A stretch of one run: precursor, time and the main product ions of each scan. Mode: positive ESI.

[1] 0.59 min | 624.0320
622.0287 999
540.0057 179
477.9885 74
393.9709 68
558.0159 63
475.9910 50
455.9847 43
413.9748 36

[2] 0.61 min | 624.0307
622.0291 999
540.0061 117
477.9872 60
558.0148 51
475.9931 41
393.9692 35
413.9736 34
455.9862 31

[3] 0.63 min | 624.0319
622.0286 999
540.0052 134
477.9873 82
558.0136 55
475.9930 48
393.9694 47
455.9868 44
413.9764 42
331.9526 32

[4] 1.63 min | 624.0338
622.0293 999
540.0056 126
477.9878 62
558.0161 49
393.9695 43
475.9921 35
455.9866 35

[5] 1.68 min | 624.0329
622.0288 999
540.0045 151
477.9869 61
558.0147 55
393.9695 50
475.9948 35
413.9749 31
331.9516 31

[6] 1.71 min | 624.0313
622.0289 999
540.0047 156
477.9873 74
558.0161 47
475.9921 35
413.9753 33
455.9852 32

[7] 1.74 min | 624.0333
622.0290 999
540.0053 144
477.9877 77
393.9694 43
558.0151 40
475.9942 35
455.9880 32
331.9519 31

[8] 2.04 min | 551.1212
163.0390 999
411.0568 201
429.0688 187
393.0468 90
135.0433 77
377.0843 65
231.0115 62
164.0424 56
405.0638 55
145.0284 55
213.0060 55

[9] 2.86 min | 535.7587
535.7593 999
455.1849 204
526.7520 119
527.7554 101
430.3280 96
527.2505 92
457.2013 92
448.3373 91
457.7098 87
127.0384 81
528.2621 77
209.1554 74
446.3241 72
175.0792 71

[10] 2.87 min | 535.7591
535.7598 999
455.1899 147
457.2076 138
526.7543 120
527.2564 104
251.1781 98
528.2579 96
430.3317 61
163.0626 60
527.7584 60
455.6889 59
469.7454 59
145.0498 58
161.1343 58

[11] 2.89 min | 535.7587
535.7606 999
457.2025 329
527.7615 248
457.7044 216
526.7502 180
528.2614 161
455.1877 143
145.0486 123
251.1798 106
527.2590 74
448.3401 73
430.3327 73
528.7599 71
97.0272 66

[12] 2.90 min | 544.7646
544.7640 999
535.7603 99
448.3416 91
251.1778 83
534.7570 79
456.1976 62
472.6906 60
536.7601 60
464.1882 58
542.7498 55
479.1344 52
536.2567 46
173.0931 45
449.3487 43

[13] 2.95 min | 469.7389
469.7398 999
389.1673 194
251.1773 169
460.7328 124
389.6691 117
430.3311 114
461.7400 100
461.2365 97
145.0504 65
432.3375 61
270.2038 43
347.0974 43
431.3321 41
126.1278 40

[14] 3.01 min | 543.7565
543.7574 999
412.3216 264
446.3212 116
527.7615 113
239.1795 110
175.1114 109
463.1896 109
542.2403 108
457.2045 100
534.7517 88
457.7043 87
145.0478 83
128.0705 79
347.0941 79

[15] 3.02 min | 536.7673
527.7626 999
528.2637 528
536.7656 475
528.7654 159
535.2516 154
457.2043 123
534.7502 112
414.3343 97
112.0759 66
529.2625 65
527.2539 58
145.0492 53
457.7048 46
455.1895 43

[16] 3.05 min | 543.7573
543.7559 999
412.3189 108
534.7554 89
428.3123 88
446.3256 84
463.3254 75
535.2502 70
175.1115 69
145.0491 68
347.0936 67
163.0616 60
462.3206 58
429.3172 57
413.3225 51

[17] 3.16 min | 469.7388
469.7381 999
389.1663 172
430.3321 155
145.0491 150
461.7347 135
462.7455 118
391.1823 111
251.1812 109
460.7298 107
389.6673 105
461.2347 103
412.3219 95
347.0956 78
255.1711 69

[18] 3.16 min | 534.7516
457.2034 999
534.7520 802
455.1906 567
457.7051 336
527.2529 310
527.7655 293
526.7540 271
145.0485 237
528.2642 206
430.3335 191
251.1789 184
161.1320 175
163.0605 161
455.6933 155

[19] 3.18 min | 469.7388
469.7367 999
391.1847 299
430.3291 191
389.1685 128
460.7337 125
251.1785 108
452.7248 92
432.3444 72
452.2237 70
161.1337 69
391.6883 68
109.0996 65
145.0519 65
199.1468 61

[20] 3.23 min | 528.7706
528.7697 999
432.3461 435
145.0483 261
416.3503 180
457.2025 168
457.7156 141
433.3479 122
161.1343 104
163.0594 93
519.7616 92
115.0377 78
417.3553 74
520.2648 70
146.0541 67

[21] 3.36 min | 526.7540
398.3397 999
526.7536 944
133.0491 504
416.3474 476
432.3455 423
255.2102 350
417.3525 330
145.0509 327
519.2625 313
518.7548 290
399.3424 289
115.0367 287
253.1944 281
456.1925 262

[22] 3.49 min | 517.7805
416.3527 999
417.3553 267
145.0495 175
163.0600 131
255.2109 87
115.0395 80
97.0286 55
127.0388 54
295.1015 45
133.0496 42
418.3585 41
273.2198 38
259.0802 31
161.1318 31

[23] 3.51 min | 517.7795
416.3518 999
417.3547 233
145.0495 148
163.0600 128
255.2102 94
127.0389 84
115.0391 71
418.3571 52
133.0488 47
97.0279 44
295.1019 35
273.2211 34

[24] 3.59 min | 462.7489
462.7489 999
391.1820 174
416.3503 84
453.7428 83
161.1295 73
454.2464 55
391.6818 55
124.1112 53
426.2940 49
173.1351 44
145.0484 43
460.2981 42
255.2044 42
454.7383 37

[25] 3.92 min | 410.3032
410.3032 999
408.2881 181
145.0988 61
161.1333 40
386.7163 30

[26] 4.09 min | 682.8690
416.3510 999
682.8670 301
673.8625 223
417.3540 219
674.3628 173
353.2274 165
665.3544 160
664.8586 158
255.2114 95
271.1682 95
578.3969 84
115.0355 82
611.8197 78
273.2212 78

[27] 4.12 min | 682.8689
416.3510 999
682.8671 439
417.3548 248
673.8648 236
674.8744 145
578.4074 142
674.3636 123
664.8559 99
665.3632 96
145.0499 93
273.1855 93
640.3327 93
291.1914 91
255.2081 82

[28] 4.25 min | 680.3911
416.3504 999
673.8629 393
674.3658 297
417.3533 215
145.0487 168
674.8703 147
664.8552 144
133.0998 109
273.1845 109
255.2084 106
173.1334 102
109.0297 100
665.3616 89
127.0383 87

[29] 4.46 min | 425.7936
416.3513 999
417.3557 303
273.2200 125
145.1003 113
161.1323 112
255.2099 92
410.2995 80
161.0954 78
147.0792 70
274.2221 68
283.1714 68
171.1149 64
189.1249 60
157.0991 56

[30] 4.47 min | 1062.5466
273.2208 999
444.3452 473
255.2095 278
274.2231 187
445.3488 127
161.1314 107
256.2133 77
114.0918 67
145.0493 67
606.3981 65
435.2723 62
163.0598 39
127.0389 38
436.2732 37

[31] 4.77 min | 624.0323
622.0286 999
540.0031 129
558.0126 57
477.9885 54
455.9863 37
475.9933 33

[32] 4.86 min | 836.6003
836.6019 999
834.5877 207
255.2079 135
818.5928 120
126.1275 115
133.1002 114
114.0904 92
159.1174 91
273.2164 88
398.3342 76
145.1018 76
820.5912 66
416.3512 65
121.1016 58

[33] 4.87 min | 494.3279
273.2202 999
255.2093 361
161.1312 272
494.3251 136
274.2221 101
256.2125 93
192.0678 85
159.1139 71
114.0899 59
147.1160 58
133.1008 54
119.0886 49

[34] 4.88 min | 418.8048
416.3514 999
259.2052 192
273.2203 167
161.1320 158
255.2107 151
398.3407 134
147.1154 105
145.1005 97
133.1003 95
159.1142 85
274.2220 74
185.1324 68
107.0836 65
121.1005 57

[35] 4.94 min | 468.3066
468.3065 999
423.2843 783
424.2878 195
273.2204 129
274.2238 34
135.1161 32

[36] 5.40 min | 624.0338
622.0281 999
540.0043 124
477.9858 88
475.9926 47
558.0146 47
393.9709 40
455.9883 37
624.0328 32

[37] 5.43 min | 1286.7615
394.3086 999
251.1786 557
395.3119 394
376.3008 195
252.1821 110
1286.7610 105
412.3201 74
239.2386 67
396.3101 67
377.2977 66
413.3214 59
168.1365 53
401.2899 52
145.0503 49

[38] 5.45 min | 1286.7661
394.3094 999
251.1792 719
395.3121 387
376.2972 247
1286.7662 185
412.3171 184
252.1830 111
396.3165 88
401.2876 86
239.2341 82
413.3211 80
377.2968 68
269.1916 62
253.1880 61

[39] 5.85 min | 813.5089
796.6151 999
255.2082 880
109.1030 723
253.1941 682
147.1156 651
416.3509 461
327.1926 458
261.1461 412
177.0880 410
459.2456 371
161.0555 363
133.1001 358
157.0995 340
229.1184 324

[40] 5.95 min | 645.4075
416.3499 999
638.8780 390
161.1319 383
576.3165 377
145.0488 269
417.3553 260
639.3782 257
255.2106 200
239.2349 186
639.8825 147
401.2867 114
127.0388 108
159.1161 103
124.1121 98

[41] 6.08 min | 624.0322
622.0286 999
540.0047 131
477.9875 56
558.0153 47
393.9697 38
475.9927 34
455.9864 31

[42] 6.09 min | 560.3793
428.3354 999
560.3778 326
429.3407 195
239.2374 81
383.2754 63
430.3408 54

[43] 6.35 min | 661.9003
661.9009 999
416.3516 409
417.3549 271
590.3334 184
653.3890 156
127.0390 128
145.0491 128
652.8917 115
653.9052 115
479.1375 110
255.2106 102
273.2163 90
161.1324 85
124.1114 80

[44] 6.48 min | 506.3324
136.0619 999
466.3291 155
506.3331 119
137.0650 64
467.3300 34

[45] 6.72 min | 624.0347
622.0299 999
540.0050 117
477.9879 62
558.0143 48
475.9919 44
393.9690 41
413.9759 37

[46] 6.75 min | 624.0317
622.0286 999
540.0060 177
477.9859 51
558.0161 44
393.9699 40
413.9776 37
475.9901 37

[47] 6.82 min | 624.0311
622.0295 999
540.0042 158
477.9861 54
475.9951 52
558.0167 49
393.9679 47
624.0325 38
415.9701 33
455.9880 31

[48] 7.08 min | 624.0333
622.0289 999
540.0049 142
558.0128 48
477.9880 47
393.9691 42
415.9712 31

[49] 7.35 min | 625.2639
622.0293 999
623.0302 361
540.0007 216
625.2652 120
477.9891 93
558.0179 85
393.9696 84
541.0042 74
538.2545 72
415.9708 63
566.2510 62
565.2421 58
455.9846 39
547.2289 38

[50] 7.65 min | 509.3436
509.3427 999
197.0770 188
170.0815 183
313.2740 168
152.0704 139
154.0490 97
198.0771 64
139.0384 60
253.1048 57
168.0662 53
506.3335 53
95.0841 46

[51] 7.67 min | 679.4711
679.4730 999
677.4584 966
423.2330 249
365.1914 208
676.4475 119
367.2075 83
421.2184 83
366.1957 76
313.2713 74
534.3640 59
368.2120 58
519.3632 56
137.1369 54
533.3836 53

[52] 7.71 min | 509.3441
509.3434 999
152.0694 65
239.1262 56
170.0818 50
196.0591 46
507.3370 45
168.0634 44
198.0757 43
154.0484 39
110.0601 37
313.2732 36
137.0926 34
197.0771 31

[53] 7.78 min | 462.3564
168.0647 999
140.0708 655
152.0707 137
169.0685 126
170.0792 59
112.0753 54
141.0748 52
123.0441 44
109.1010 34
444.3437 32
167.0706 31

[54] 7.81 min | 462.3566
168.0651 999
140.0702 700
152.0690 217
170.0796 119
169.0689 115
124.0742 64
153.0730 61
97.0639 47
141.0729 46
112.0745 44
109.1025 30
151.0726 30

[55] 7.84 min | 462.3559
168.0650 999
140.0706 471
169.0687 161
152.0705 146
109.1011 36
141.0725 35
277.2848 32
123.1171 31

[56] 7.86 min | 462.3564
168.0653 999
140.0702 619
152.0695 205
169.0684 72
141.0722 59
124.0747 43
112.0753 35

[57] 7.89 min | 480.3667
168.0654 999
140.0708 294
169.0691 67
186.0712 54
201.0499 53
152.0704 52

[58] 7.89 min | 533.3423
533.3424 999
221.0802 130
313.2704 111
279.1198 82
137.0966 69
497.3645 68
239.1255 46
240.1274 46
277.1054 45

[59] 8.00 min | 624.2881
622.0285 999
540.0040 151
545.2527 145
605.2742 94
477.9879 80
558.0143 66
413.9774 58
475.9925 58
546.2612 52
393.9698 42
606.2722 39
415.9710 34
624.2871 32
331.9514 31

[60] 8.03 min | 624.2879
622.0284 999
540.0037 165
477.9891 71
558.0142 63
475.9915 49
545.2543 49
393.9693 41
415.9726 32
413.9759 31

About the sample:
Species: Solanum lycopersicum
Instrument: maXis
Preparation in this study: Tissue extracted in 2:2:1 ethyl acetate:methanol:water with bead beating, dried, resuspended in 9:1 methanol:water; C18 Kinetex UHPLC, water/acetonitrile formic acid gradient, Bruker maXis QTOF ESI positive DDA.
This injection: material: dead petiole; method: maXis QTOF, C18, positive mode
Dataset: 3D Nightshade MaXis
Tags: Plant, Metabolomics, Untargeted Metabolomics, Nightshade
